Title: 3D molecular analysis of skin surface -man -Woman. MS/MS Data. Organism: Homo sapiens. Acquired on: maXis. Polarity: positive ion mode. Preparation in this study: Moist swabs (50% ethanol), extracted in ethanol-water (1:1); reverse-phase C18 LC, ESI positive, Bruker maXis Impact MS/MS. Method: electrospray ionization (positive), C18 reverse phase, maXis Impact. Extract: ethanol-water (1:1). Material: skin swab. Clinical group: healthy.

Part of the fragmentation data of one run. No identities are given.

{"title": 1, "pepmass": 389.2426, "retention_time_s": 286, "moz": [81.8741, 121.0399, 139.0323, 139.0525, 139.9890, 140.0479, 149.0211, 154.1145, 194.8886, 214.9730, 216.0364, 223.0926, 225.0766, 235.2046, 269.0043, 295.1541, 306.1402, 328.9853, 340.3029, 341.1551, 341.1992, 347.1987, 359.1508, 367.1143, 367.9422, 386.2817, 387.1508, 389.2447], "i": [10, 13, 12, 15, 14, 9, 11, 7, 8, 11, 10, 11, 11, 10, 9, 11, 10, 8, 9, 8, 9, 7, 8, 10, 8, 8, 13, 100]}

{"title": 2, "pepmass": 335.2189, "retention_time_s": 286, "moz": [123.0387, 125.0334, 125.0913, 127.8845, 130.0700, 135.1019, 168.0045, 181.8329, 183.0263, 186.9156, 218.9889, 219.7464, 229.1914, 247.1297, 259.0293, 265.0273, 269.0990, 274.1860, 279.1478, 289.2319, 290.1599, 311.2414, 317.2101, 321.3063, 331.8538, 333.1602, 333.2023, 335.2155], "i": [28, 9, 24, 23, 22, 17, 16, 30, 23, 19, 21, 26, 16, 24, 20, 18, 15, 21, 30, 18, 26, 3, 15, 18, 15, 11, 27, 100]}

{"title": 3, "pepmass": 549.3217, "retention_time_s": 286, "moz": [161.0591, 185.0538, 190.1182, 201.0658, 206.1601, 254.9523, 259.1703, 267.1178, 277.1498, 277.2094, 288.1533, 291.0963, 315.1153, 323.0959, 331.7632, 336.2220, 341.2507, 345.1216, 349.1816, 441.2676, 452.0045, 453.3340, 465.3269, 510.5027, 534.2938, 546.3669, 547.3559, 549.3228], "i": [39, 30, 36, 44, 34, 36, 31, 36, 33, 33, 36, 31, 31, 33, 32, 32, 34, 38, 34, 32, 46, 31, 34, 34, 33, 31, 100, 83]}

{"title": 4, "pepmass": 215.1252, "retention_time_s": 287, "moz": [101.0577, 105.0537, 180.0473], "i": [100, 60, 66]}

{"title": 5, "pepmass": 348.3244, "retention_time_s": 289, "moz": [99.0354, 125.0979, 165.0973, 177.9760, 203.0715, 207.0325, 208.1709, 231.1358, 245.0132, 249.0229, 256.2536, 289.1744, 294.1260, 302.9349, 319.1838, 328.1773, 329.2705, 331.1908, 332.1875, 332.2600, 334.2436, 346.2612, 346.3057, 348.3269], "i": [32, 18, 41, 74, 43, 18, 60, 47, 68, 59, 75, 78, 56, 16, 54, 46, 53, 43, 62, 65, 44, 65, 59, 100]}

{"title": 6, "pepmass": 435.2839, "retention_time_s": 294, "moz": [95.0830, 121.0493, 125.0558, 134.9979, 139.0463, 140.0504, 167.1443, 217.0733, 259.0905, 291.1509, 301.9315, 303.1499, 307.1616, 325.3106, 327.0250, 373.1024, 375.6783, 392.2067, 394.2706, 401.2638, 415.2439, 416.2177, 417.0870, 417.2637, 430.8668, 433.2216, 433.2554, 435.2836], "i": [6, 6, 5, 5, 17, 5, 5, 6, 5, 6, 6, 5, 5, 5, 5, 7, 6, 7, 6, 6, 5, 6, 7, 7, 5, 9, 13, 100]}

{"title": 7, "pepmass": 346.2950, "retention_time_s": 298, "moz": [91.0496, 95.0830, 102.0928, 124.1028, 142.0736, 173.0958, 227.0666, 227.2012, 228.1985, 234.1592, 234.9272, 240.2398, 241.2339, 242.2304, 243.0673, 244.0985, 251.0906, 262.1166, 287.0938, 289.0156, 293.2157, 306.8582, 309.2158, 326.2445, 335.1431, 344.2278, 344.3164, 346.2971], "i": [11, 12, 18, 12, 12, 14, 11, 43, 15, 17, 11, 15, 12, 12, 12, 14, 13, 13, 11, 12, 14, 18, 14, 11, 12, 12, 11, 100]}

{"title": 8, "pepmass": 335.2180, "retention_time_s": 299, "moz": [85.8838, 122.0342, 207.2532, 224.0896, 248.0506, 256.9519, 261.2153, 268.2609, 273.0769, 273.2249, 277.1699, 279.7302, 281.2533, 301.1747, 301.2127, 302.1874, 302.6962, 304.1798, 316.2844, 317.2812, 319.2303, 333.1678, 333.2051, 335.2173], "i": [19, 25, 5, 14, 17, 12, 17, 22, 21, 18, 27, 11, 16, 23, 19, 19, 12, 24, 22, 21, 21, 16, 40, 100]}

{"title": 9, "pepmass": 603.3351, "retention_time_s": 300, "moz": [148.0898, 154.0900, 238.7954, 241.1043, 270.1613, 275.1725, 295.2126, 319.1877, 351.2451, 380.7987, 387.2488, 395.1008, 414.1133, 415.2439, 432.6986, 472.1260, 481.2642, 489.2106, 497.2853, 503.2095, 520.3386, 565.1227, 569.3741, 573.3604, 586.2067, 600.3702, 601.3620, 603.3300], "i": [32, 46, 38, 38, 33, 37, 41, 73, 34, 33, 48, 34, 36, 37, 40, 43, 34, 33, 41, 34, 54, 36, 34, 33, 46, 36, 77, 100]}

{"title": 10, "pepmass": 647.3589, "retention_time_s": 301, "moz": [114.0994, 160.9458, 186.1115, 189.1180, 212.0713, 249.1584, 296.1641, 324.1992, 327.2016, 327.9832, 339.1042, 364.1241, 374.1990, 410.3238, 445.2613, 453.3475, 470.9035, 473.2556, 494.7860, 498.2359, 520.1757, 583.3679, 609.3660, 611.3425, 645.3398, 645.3802, 645.4156, 647.3599], "i": [15, 13, 15, 16, 13, 12, 14, 12, 18, 15, 13, 15, 13, 12, 12, 12, 11, 13, 14, 16, 15, 13, 14, 12, 12, 15, 11, 100]}

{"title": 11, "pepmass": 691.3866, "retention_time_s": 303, "moz": [179.0610, 190.1867, 268.2642, 289.1611, 293.1272, 298.1536, 304.2806, 349.1969, 354.1940, 357.7986, 364.7355, 379.1966, 391.7261, 408.8776, 437.2309, 503.2185, 518.2798, 541.0730, 584.6948, 632.0322, 641.6592, 645.4000, 651.5063, 688.1686, 689.2415, 689.3306, 689.4848, 691.3841], "i": [22, 21, 20, 20, 20, 24, 19, 22, 23, 23, 21, 19, 20, 22, 19, 20, 26, 20, 24, 24, 27, 20, 20, 24, 29, 21, 20, 100]}

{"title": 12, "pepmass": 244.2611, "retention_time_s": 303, "moz": [121.0097, 127.0331, 130.0043, 133.1407, 168.8932, 187.1363, 191.1678, 205.0788, 213.0852, 220.9253, 242.2800, 244.2613], "i": [19, 16, 26, 26, 24, 6, 17, 25, 2, 7, 19, 100]}

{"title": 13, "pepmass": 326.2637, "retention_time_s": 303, "moz": [98.9820, 99.0474, 125.1270, 131.0844, 140.0339, 145.0973, 153.1330, 183.1396, 189.1289, 189.1590, 208.1022, 222.0478, 237.0887, 240.2368, 256.1105, 264.1278, 269.1581, 271.2451, 284.2349, 285.1012, 285.2759, 291.1544, 297.1648, 303.1465, 323.3968, 324.1452, 324.2742, 326.2650], "i": [37, 26, 31, 35, 32, 32, 23, 33, 37, 23, 36, 32, 38, 29, 25, 32, 30, 47, 34, 41, 25, 35, 38, 27, 32, 34, 26, 100]}

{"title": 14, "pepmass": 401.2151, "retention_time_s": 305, "moz": [149.0625, 171.1355, 172.1388, 183.1064, 196.9727, 208.2169, 211.9812, 245.2003, 248.1477, 265.0599, 265.1409, 267.3229, 272.1306, 297.2126, 301.1781, 303.2157, 321.1745, 326.1905, 351.2003, 357.1588, 358.1825, 383.2490, 390.2149, 399.1457, 399.2133, 399.2849, 399.3286, 401.2123], "i": [26, 39, 16, 30, 19, 17, 20, 38, 23, 19, 33, 27, 31, 30, 22, 24, 23, 24, 16, 28, 23, 18, 24, 20, 28, 20, 18, 100]}

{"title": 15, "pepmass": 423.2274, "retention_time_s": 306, "moz": [108.8655, 139.0489, 171.1342, 188.1149, 215.1571, 223.1078, 272.2030, 287.0298, 287.1512, 291.1578, 301.1783, 312.2397, 340.6632, 350.1459, 360.9941, 386.1572, 390.7028, 393.7296, 404.9597, 405.2041, 405.2882, 408.1618, 420.2163, 421.2282, 421.2601, 421.3205, 421.7046, 423.2281], "i": [14, 16, 19, 18, 14, 17, 18, 17, 20, 13, 14, 15, 14, 16, 14, 15, 22, 16, 14, 16, 19, 19, 14, 27, 49, 20, 24, 100]}

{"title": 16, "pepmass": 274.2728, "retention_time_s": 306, "moz": [93.0641, 97.8823, 98.9979, 140.1022, 145.0614, 155.1368, 163.0048, 196.9924, 197.0902, 203.1398, 217.1936, 226.2588, 238.2515, 251.7250, 255.1306, 256.2617, 257.2073, 257.2648, 257.3254, 272.1931], "i": [19, 24, 21, 21, 5, 9, 16, 19, 9, 22, 29, 32, 48, 32, 25, 100, 29, 36, 8, 19]}

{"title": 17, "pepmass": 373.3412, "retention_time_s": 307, "moz": [107.0788, 153.0862, 185.1082, 215.1425, 238.1777, 240.7244, 243.1015, 253.0496, 268.2628, 269.2723, 297.2163, 303.9960, 311.2453, 315.1793, 331.1079, 333.1860, 336.6896, 338.2653, 370.3361, 371.1865, 371.2366, 373.3405], "i": [11, 10, 13, 10, 10, 4, 9, 10, 49, 10, 13, 13, 14, 10, 9, 4, 13, 9, 4, 11, 10, 100]}

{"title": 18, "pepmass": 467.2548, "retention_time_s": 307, "moz": [135.0835, 149.0942, 155.0649, 171.1358, 174.0844, 227.9131, 238.0826, 239.1492, 251.2989, 262.9164, 263.1487, 268.0035, 293.2124, 316.1799, 337.2010, 362.3010, 376.2032, 383.2570, 401.1523, 415.3008, 431.2676, 447.8641, 453.3260, 456.2677, 464.1220, 465.2882, 465.3675, 467.2540], "i": [26, 31, 23, 53, 27, 24, 28, 28, 28, 29, 25, 29, 26, 29, 25, 26, 26, 23, 25, 31, 25, 31, 28, 31, 26, 27, 42, 100]}

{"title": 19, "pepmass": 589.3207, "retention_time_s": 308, "moz": [121.0557, 139.0723, 203.1113, 213.1140, 227.1251, 251.1694, 256.1709, 295.2330, 305.1559, 329.1877, 353.1871, 383.2082, 401.2156, 403.1874, 415.2296, 426.9144, 448.6560, 455.1283, 465.1427, 503.2406, 526.0510, 543.2506, 545.3120, 553.3034, 554.3121, 554.3692, 571.3115, 587.3568], "i": [21, 23, 25, 22, 34, 23, 28, 24, 28, 23, 25, 47, 100, 25, 53, 22, 23, 24, 22, 23, 22, 27, 21, 44, 31, 23, 30, 23]}

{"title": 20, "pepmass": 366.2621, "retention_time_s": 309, "moz": [92.8932, 95.0811, 124.0762, 126.0436, 130.0474, 163.1496, 169.1079, 187.1498, 192.0988, 210.1108, 212.1257, 215.1920, 225.1215, 227.1385, 229.1464, 262.2455, 273.1229, 279.0848, 284.1509, 294.0647, 305.1559, 305.2428, 347.2291, 348.1154, 348.2525, 348.8547, 349.2567, 366.2648], "i": [18, 21, 17, 16, 19, 18, 23, 16, 17, 19, 17, 23, 17, 17, 17, 22, 22, 18, 16, 20, 17, 26, 16, 18, 100, 26, 62, 61]}

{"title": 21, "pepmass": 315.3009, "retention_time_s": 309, "moz": [138.1375, 159.0175, 159.1179, 172.9780, 186.0651, 210.0674, 214.2268, 224.0956, 241.1475, 245.1069, 254.2445, 261.2249, 263.2584, 268.2511, 268.9392, 269.2134, 275.8826, 277.2096, 278.2178, 280.2463, 285.1682, 295.1236, 295.2877, 298.2720, 299.0854, 313.1193, 313.2531, 315.2988], "i": [29, 27, 23, 20, 18, 20, 19, 26, 18, 20, 60, 24, 23, 23, 21, 18, 22, 22, 25, 20, 32, 19, 23, 43, 23, 21, 19, 100]}

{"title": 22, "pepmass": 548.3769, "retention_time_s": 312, "moz": [113.0664, 165.0897, 169.0484, 193.0737, 227.1325, 231.9838, 254.1492, 262.1424, 277.2262, 278.0983, 285.1582, 307.1824, 319.1556, 333.2077, 358.2428, 374.2024, 390.9583, 415.2235, 460.6898, 469.2677, 472.9695, 505.1933, 522.8336, 533.3287, 534.3218, 540.4943, 545.3455, 546.3487], "i": [53, 57, 63, 52, 55, 53, 59, 68, 77, 57, 55, 51, 55, 60, 56, 67, 56, 55, 69, 52, 56, 80, 73, 60, 64, 72, 100, 56]}

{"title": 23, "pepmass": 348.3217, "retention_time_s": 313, "moz": [91.0515, 105.0722, 124.9757, 146.0529, 209.0506, 211.1303, 211.2083, 231.0271, 231.1269, 233.2678, 238.2453, 256.2588, 276.2199, 276.2596, 303.0321, 303.9751, 327.1293, 329.1156, 329.3214, 330.3116, 331.8433, 334.2038, 335.8101, 336.1384, 345.1922, 346.1764, 346.3078, 348.3180], "i": [16, 12, 18, 15, 13, 13, 18, 15, 12, 14, 12, 15, 20, 12, 16, 12, 11, 20, 17, 12, 14, 17, 13, 17, 18, 22, 57, 100]}

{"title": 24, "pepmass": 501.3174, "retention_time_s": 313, "moz": [113.0939, 115.0494, 135.8386, 140.0668, 145.0997, 158.0679, 184.9566, 189.1288, 257.0668, 264.1633, 278.1183, 293.2021, 308.1529, 308.9954, 319.2694, 324.6900, 385.2464, 387.0765, 389.9360, 406.2702, 419.3253, 422.8085, 435.3229, 441.1385, 450.3099, 498.7997, 499.2693, 499.3332], "i": [74, 49, 72, 54, 64, 58, 53, 57, 49, 51, 66, 50, 65, 61, 51, 51, 57, 65, 54, 50, 66, 54, 65, 57, 51, 66, 100, 62]}

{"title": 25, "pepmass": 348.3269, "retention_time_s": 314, "moz": [91.0495, 107.0828, 124.9912, 140.1092, 151.0321, 151.0957, 154.9978, 226.7457, 228.1202, 252.1922, 265.1473, 267.0887, 300.1653, 307.1998, 309.1666, 312.2852, 322.9243, 330.2933, 331.1800, 346.3108], "i": [59, 45, 46, 11, 6, 51, 27, 40, 6, 42, 56, 21, 48, 30, 34, 56, 40, 32, 45, 100]}

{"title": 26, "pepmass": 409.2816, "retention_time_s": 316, "moz": [75.9736, 107.0459, 157.9979, 260.2481, 262.7389, 263.2391, 277.1932, 292.2012, 306.2102, 310.2000, 325.2102, 335.0412, 351.2154, 351.2670, 352.2716, 352.3127, 353.1162, 354.7224, 364.2606, 367.2826, 373.2870, 390.2702, 391.2971, 394.1837, 406.2502, 409.2827], "i": [8, 13, 14, 8, 18, 13, 14, 19, 21, 14, 13, 8, 11, 13, 10, 8, 10, 9, 12, 14, 10, 12, 15, 13, 8, 100]}

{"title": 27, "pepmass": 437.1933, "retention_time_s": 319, "moz": [121.0162, 125.0957, 138.0532, 185.1189, 211.1995, 235.0643, 238.1069, 244.1014, 247.1736, 279.1412, 291.2050, 315.7304, 339.3492, 343.1429, 349.2040, 383.2216, 389.2208, 412.1149, 415.1463, 415.2152, 417.2777, 417.8511, 419.1294, 421.2874, 435.2200, 435.2811, 435.3266, 437.1926], "i": [7, 4, 6, 7, 6, 5, 5, 5, 5, 5, 6, 5, 5, 8, 7, 8, 7, 5, 5, 5, 5, 8, 6, 6, 6, 10, 6, 100]}

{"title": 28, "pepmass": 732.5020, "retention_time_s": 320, "moz": [171.0231, 185.1325, 199.1690, 213.1011, 216.2033, 241.1073, 254.2888, 270.2777, 270.9730, 285.0372, 297.1407, 300.2896, 313.9932, 318.2993, 319.3057, 325.1634, 365.1916, 376.9020, 393.3163, 393.7294, 424.2459, 438.1967, 494.2943, 619.3586, 642.2489, 666.4020, 729.3931, 729.9440], "i": [17, 19, 17, 15, 16, 17, 18, 16, 16, 18, 17, 17, 16, 100, 76, 17, 16, 15, 20, 19, 17, 19, 16, 16, 18, 16, 22, 16]}

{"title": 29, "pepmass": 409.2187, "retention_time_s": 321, "moz": [172.9991, 209.9494, 222.9859, 223.1732, 233.0765, 263.1101, 276.7296, 281.1801, 282.0785, 287.0569, 293.2022, 309.8672, 311.1787, 318.0831, 327.1583, 333.1934, 333.9930, 347.2289, 351.2230, 353.2436, 360.2119, 376.6667, 377.1264, 390.2171, 391.2498, 407.2040, 407.2396, 409.2166], "i": [40, 33, 33, 46, 35, 61, 53, 51, 48, 45, 39, 29, 41, 47, 31, 51, 33, 32, 38, 39, 39, 48, 59, 38, 35, 46, 100, 58]}

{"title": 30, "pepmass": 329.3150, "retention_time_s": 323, "moz": [95.0830, 105.0620, 116.0419, 138.0509, 149.0990, 150.0921, 169.0872, 178.0159, 192.1126, 224.0747, 228.1233, 233.9886, 237.2326, 239.1491, 246.1548, 255.2226, 259.1192, 263.1422, 265.7635, 268.2620, 269.2604, 282.0615, 283.1153, 286.2716, 292.1534, 293.1202, 327.3345, 329.3114], "i": [5, 25, 13, 4, 23, 19, 21, 24, 27, 14, 5, 26, 21, 18, 18, 15, 7, 27, 9, 100, 42, 9, 19, 15, 20, 6, 45, 57]}

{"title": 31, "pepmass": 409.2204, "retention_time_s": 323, "moz": [93.9377, 129.0530, 149.0552, 166.0525, 174.0606, 183.0668, 199.2303, 227.0605, 245.1255, 253.1191, 261.1541, 301.1367, 317.9160, 319.2125, 330.2718, 337.1351, 348.3160, 358.6685, 370.1904, 375.2155, 389.2995, 390.3447, 407.1796, 407.2201, 407.2437, 407.2735, 407.3176, 409.2159], "i": [20, 24, 33, 15, 32, 25, 19, 30, 39, 22, 17, 22, 23, 18, 19, 27, 30, 22, 19, 15, 22, 24, 29, 27, 47, 25, 15, 100]}

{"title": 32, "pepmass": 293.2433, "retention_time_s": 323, "moz": [99.0414, 101.0899, 107.0458, 128.0579, 156.1770, 158.1129, 160.0682, 160.1324, 161.1311, 176.1912, 201.1591, 210.0761, 224.1671, 227.0605, 236.0754, 248.1696, 256.2728, 266.2146, 273.2249, 273.2841, 274.1697, 274.2225, 275.2021, 277.1798], "i": [25, 30, 23, 29, 8, 36, 43, 100, 32, 20, 31, 21, 19, 30, 17, 17, 28, 24, 25, 20, 14, 8, 26, 43]}

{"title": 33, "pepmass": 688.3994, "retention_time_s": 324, "moz": [99.9147, 176.9552, 185.0917, 199.1654, 211.1300, 227.1623, 232.1594, 235.2015, 249.1453, 260.0070, 268.2606, 315.2283, 321.1600, 322.1486, 344.3183, 368.6869, 385.3045, 448.7609, 546.1808, 562.3107, 567.3002, 611.2920, 614.3265, 621.3704, 644.8785, 686.3775, 686.8945, 688.3901], "i": [14, 16, 16, 24, 14, 17, 14, 16, 14, 19, 14, 13, 13, 15, 20, 15, 13, 14, 19, 15, 14, 14, 15, 15, 14, 23, 14, 100]}

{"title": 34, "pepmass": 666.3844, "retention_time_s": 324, "moz": [99.0413, 119.0777, 134.9978, 199.1656, 219.1008, 229.1522, 233.1156, 277.2193, 322.7239, 323.2246, 325.0267, 327.1541, 339.1804, 379.1767, 437.1720, 459.2937, 463.2172, 501.3179, 514.2820, 537.3339, 562.8772, 601.6962, 604.6678, 656.3959, 663.2969, 663.3884, 663.9018, 666.3866], "i": [22, 24, 24, 25, 22, 25, 27, 22, 24, 25, 24, 24, 23, 30, 22, 33, 23, 23, 27, 26, 24, 28, 23, 22, 22, 28, 25, 100]}

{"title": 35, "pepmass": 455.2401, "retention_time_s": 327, "moz": [89.1191, 91.0495, 109.0939, 115.0792, 160.1311, 163.1114, 220.8689, 253.2140, 265.0889, 283.0783, 291.1642, 301.8033, 303.1497, 304.9610, 310.2067, 311.2590, 368.1866, 383.1826, 389.2797, 396.2168, 413.2711, 435.2727, 435.3101, 437.3594, 452.2838, 453.2154, 453.2471, 455.2407], "i": [22, 27, 30, 33, 35, 25, 29, 27, 27, 15, 39, 20, 28, 15, 17, 38, 29, 25, 39, 21, 21, 20, 29, 18, 36, 25, 19, 100]}

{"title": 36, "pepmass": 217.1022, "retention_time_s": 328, "moz": [85.9483, 134.0446, 178.8372, 217.1021], "i": [11, 19, 12, 100]}

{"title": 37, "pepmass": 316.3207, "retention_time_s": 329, "moz": [95.0830, 106.0844, 123.1182, 134.1322, 149.0598, 155.1044, 159.0702, 201.9021, 211.1475, 212.2043, 233.1552, 238.0486, 259.1704, 269.2616, 270.1448, 270.2724, 273.2281, 278.2443, 279.2424, 281.2399, 298.2978, 299.1094, 301.2609, 306.1718, 314.1060, 314.2189, 314.3230, 316.3213], "i": [19, 20, 14, 20, 21, 17, 29, 28, 15, 17, 19, 18, 23, 40, 17, 14, 11, 15, 24, 14, 15, 18, 16, 22, 12, 18, 51, 100]}

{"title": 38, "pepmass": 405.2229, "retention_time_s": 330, "moz": [140.0644, 154.0529, 193.9124, 203.1056, 210.1222, 214.9614, 234.1347, 259.0999, 276.9910, 280.0431, 297.1989, 301.1677, 311.1117, 312.0742, 323.1032, 323.1390, 325.8024, 341.1420, 346.1207, 349.1930, 362.0987, 366.1086, 369.2415, 378.2127, 382.1589, 387.2173, 389.1895, 405.2264], "i": [27, 34, 30, 30, 35, 31, 30, 26, 30, 25, 28, 24, 25, 42, 25, 41, 28, 30, 23, 30, 25, 26, 24, 33, 28, 29, 23, 100]}

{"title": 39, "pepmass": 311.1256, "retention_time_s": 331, "moz": [127.1429, 132.0910, 133.0901, 142.9026, 142.9369, 149.0560, 149.0926, 157.0736, 160.9860, 181.1226, 191.1016, 202.1764, 204.1336, 209.1541, 223.0065, 225.1155, 247.2175, 251.0685, 262.1487, 268.2605, 269.2689, 273.1393, 276.2065, 277.2195, 281.2532, 293.1815, 299.9739, 311.1239], "i": [17, 13, 12, 10, 41, 12, 7, 14, 11, 11, 8, 15, 10, 11, 10, 10, 10, 10, 7, 41, 10, 16, 10, 11, 11, 10, 6, 100]}

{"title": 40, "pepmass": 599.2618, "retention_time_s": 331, "moz": [210.1655, 241.1165, 261.2441, 271.1236, 278.1613, 281.1331, 284.1341, 284.1609, 286.3018, 311.1194, 312.1270, 328.0945, 335.2231, 337.1102, 369.1573, 381.3035, 395.2589, 495.2591, 526.8271, 561.3677, 564.4272, 565.3251, 581.3309, 582.3150, 583.2710, 583.3287, 596.2759, 599.2593], "i": [28, 25, 20, 18, 19, 21, 21, 23, 19, 19, 20, 17, 18, 21, 15, 23, 25, 16, 15, 15, 28, 20, 21, 18, 19, 22, 16, 100]}

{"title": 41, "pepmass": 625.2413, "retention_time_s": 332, "moz": [148.1697, 165.0079, 168.9836, 194.1037, 211.1041, 243.1169, 259.2088, 267.1700, 300.2911, 309.1982, 310.1752, 311.1255, 323.0996, 323.2570, 329.1335, 337.1027, 338.1109, 339.2356, 365.2295, 409.1752, 445.3615, 451.1970, 489.1840, 524.2860, 573.3743, 609.3308, 622.3731, 623.3817], "i": [12, 15, 13, 13, 15, 15, 14, 16, 12, 14, 17, 17, 13, 13, 25, 100, 28, 13, 12, 15, 14, 13, 13, 15, 14, 13, 13, 13]}

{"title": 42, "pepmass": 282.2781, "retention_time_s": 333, "moz": [107.0809, 109.0628, 111.1112, 121.0951, 135.1113, 141.1618, 153.0862, 165.1281, 178.1301, 198.0888, 222.9650, 222.9888, 225.1455, 239.0015, 243.2318, 246.0394, 252.2648, 253.2775, 264.1698, 264.2733, 280.1764, 282.2779], "i": [12, 15, 11, 14, 14, 9, 12, 16, 11, 18, 5, 5, 16, 10, 10, 15, 14, 18, 13, 7, 9, 100]}

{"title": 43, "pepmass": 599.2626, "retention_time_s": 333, "moz": [107.0829, 109.9792, 111.0420, 120.9244, 141.1713, 142.9455, 145.0997, 163.1090, 214.2648, 301.2852, 305.1803, 311.1249, 312.1231, 321.1604, 337.1031, 345.2255, 351.2377, 358.0997, 501.3541, 537.2885, 560.2276, 565.3514, 567.2630, 581.0722, 583.3723, 597.2874, 597.3344, 599.2612], "i": [25, 20, 19, 22, 30, 32, 31, 26, 22, 27, 26, 28, 25, 23, 38, 25, 23, 20, 21, 22, 28, 30, 27, 19, 27, 20, 47, 100]}

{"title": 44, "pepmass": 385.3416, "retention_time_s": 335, "moz": [107.0426, 132.0681, 136.9180, 143.0739, 173.0904, 191.1057, 199.0589, 211.1272, 214.9905, 220.1065, 237.1427, 237.1804, 239.1274, 243.7906, 256.1580, 258.2197, 282.2790, 305.1081, 306.1194, 323.1245, 341.1297, 346.1243, 350.3056, 365.2788, 367.3012, 383.2254, 383.8412, 385.3397], "i": [21, 20, 17, 15, 18, 31, 16, 15, 17, 19, 28, 15, 15, 15, 16, 15, 100, 54, 16, 50, 22, 17, 16, 21, 15, 17, 17, 74]}

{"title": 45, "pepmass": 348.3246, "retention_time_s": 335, "moz": [91.0552, 107.0808, 138.9127, 160.1235, 161.9950, 199.1375, 202.1226, 211.2226, 212.2013, 218.1799, 224.0627, 237.2233, 242.1651, 302.2080, 305.1121, 306.1194, 314.8752, 323.1210, 323.2498, 328.2530, 341.7215, 346.3116, 346.3506, 348.3253], "i": [4, 4, 7, 7, 9, 11, 8, 9, 9, 8, 8, 8, 3, 6, 7, 8, 8, 6, 7, 5, 6, 22, 9, 100]}

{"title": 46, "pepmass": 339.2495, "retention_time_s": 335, "moz": [93.9974, 131.0842, 153.0861, 168.9784, 195.1003, 200.8627, 228.1292, 254.1458, 265.1667, 283.0080, 294.2250, 299.1565, 303.2363, 303.7355, 305.1198, 321.1672, 321.2457, 323.1568, 324.2954, 335.7405, 336.3279, 337.1033, 337.1922, 337.2259, 337.2524, 337.4163, 339.2521], "i": [16, 6, 12, 10, 11, 9, 10, 10, 8, 3, 11, 9, 9, 15, 6, 8, 8, 11, 9, 11, 4, 100, 10, 10, 8, 2, 44]}

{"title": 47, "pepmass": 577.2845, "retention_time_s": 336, "moz": [185.1134, 217.1581, 233.0761, 262.2195, 311.1260, 312.1258, 313.1085, 337.1020, 343.2462, 345.2030, 347.1876, 357.2602, 364.2147, 369.2260, 377.7599, 413.1456, 448.2975, 452.7664, 490.3729, 501.1844, 524.2084, 531.3035, 542.8190, 546.1298, 570.4045, 575.3147, 575.3521, 575.3851], "i": [12, 15, 12, 15, 100, 21, 15, 13, 12, 12, 12, 15, 12, 13, 14, 12, 14, 13, 15, 12, 13, 12, 16, 14, 12, 15, 13, 20]}

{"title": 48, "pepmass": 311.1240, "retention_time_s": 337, "moz": [95.0811, 123.0741, 136.9239, 142.9371, 143.0311, 153.1231, 179.0503, 213.1301, 229.0651, 261.1413, 268.0556, 268.2585, 270.2659, 273.1854, 275.2880, 282.2725, 283.7284, 284.0335, 293.2047, 294.2115, 296.2927, 298.7827, 303.9438, 305.8933, 309.1283, 309.1738, 311.1281], "i": [31, 27, 21, 92, 22, 22, 4, 20, 23, 28, 27, 68, 20, 28, 22, 22, 19, 21, 34, 22, 37, 29, 19, 46, 31, 23, 100]}

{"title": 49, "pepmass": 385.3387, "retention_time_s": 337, "moz": [106.0434, 136.9176, 154.9317, 172.9361, 174.0948, 261.1831, 282.2764, 283.2835, 283.3080, 292.1534, 305.1003, 305.1385, 305.2358, 309.3487, 319.1378, 323.1176, 328.1414, 330.0006, 344.0654, 344.2684, 346.1378, 351.2936, 356.1967, 359.1398, 365.1492, 369.2672, 375.2040, 383.2766], "i": [32, 52, 28, 29, 27, 32, 36, 75, 33, 38, 27, 38, 38, 31, 31, 50, 34, 30, 38, 28, 100, 30, 40, 27, 33, 34, 31, 30]}

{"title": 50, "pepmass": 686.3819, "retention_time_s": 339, "moz": [133.0833, 143.1025, 189.1616, 208.0963, 227.1175, 241.1537, 251.1190, 267.8568, 282.2755, 331.1801, 343.1357, 407.2775, 418.2664, 437.2057, 439.0593, 459.7506, 510.2558, 528.1984, 549.2971, 551.3185, 559.0552, 632.4022, 638.3162, 657.3707, 673.4326, 682.3703, 683.9307, 686.3848], "i": [57, 51, 67, 57, 57, 67, 60, 52, 49, 64, 56, 68, 51, 52, 63, 52, 49, 52, 49, 56, 56, 53, 60, 49, 65, 60, 87, 100]}

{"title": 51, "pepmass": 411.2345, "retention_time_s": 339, "moz": [101.0999, 136.1031, 156.9439, 187.0871, 193.0598, 207.0842, 229.1494, 266.1074, 266.2145, 268.1728, 281.1398, 283.2894, 298.1534, 311.1251, 312.1305, 322.2096, 324.2166, 351.1779, 351.7449, 354.0949, 391.1117, 399.1337, 408.3062, 408.7204, 409.1980, 409.2687, 409.3121, 411.2317], "i": [31, 19, 30, 23, 20, 29, 19, 27, 25, 25, 25, 29, 20, 19, 18, 22, 25, 19, 23, 26, 20, 26, 25, 23, 25, 23, 19, 100]}
